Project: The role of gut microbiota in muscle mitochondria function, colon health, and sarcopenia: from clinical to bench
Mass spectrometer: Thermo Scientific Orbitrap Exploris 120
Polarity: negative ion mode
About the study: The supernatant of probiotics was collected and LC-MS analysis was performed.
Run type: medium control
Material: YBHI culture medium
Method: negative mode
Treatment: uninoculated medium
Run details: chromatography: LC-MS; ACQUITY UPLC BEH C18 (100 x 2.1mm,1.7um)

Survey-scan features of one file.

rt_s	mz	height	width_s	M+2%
181	582.3	4.1e6	2	-
181	487.2	3.8e6	3	-
181	274.1	3.7e6	5	-
181	288.2	1.7e7	3	-
181	360.1	1.0e7	3	-
181	704.3	6.1e6	2	-
181	258.1	6.1e6	3	-
181	385.2	4.5e6	3	11
181	355.2	4.3e6	3	-
181	551.3	4.1e6	3	-
181	696.4	3.6e6	3	-
182	180.1	4.4e7	3	-
182	217.1	4.3e6	4	-
183	128.0	2.4e8	3	-
183	308.1	5.8e7	3	2
183	257.1	3.2e6	3	-
184	252.1	1.4e7	3	-
184	226.0	4.3e6	2	-
184	214.0	3.6e6	4	-
185	173.1	8.3e6	3	-
185	574.3	5.1e6	3	4
185	229.1	4.1e6	3	-
187	157.0	7.0e7	5	8
187	352.9	2.1e7	4	22
187	450.9	1.8e7	3	29
187	114.1	1.1e7	4	-
187	548.9	1.1e7	3	-
187	212.0	7.9e6	3	-
187	255.0	7.4e6	4	-
187	646.9	7.4e6	3	-
187	550.9	4.0e6	3	15
187	648.9	3.4e6	3	16
187	744.9	3.3e6	3	-
189	253.1	1.3e7	2	-
189	199.1	6.2e6	3	-
189	230.1	5.7e6	3	-
189	156.1	5.3e6	3	-
189	179.1	1.4e7	7	-
190	119.0	2.0e7	3	-
190	345.2	9.0e6	4	-
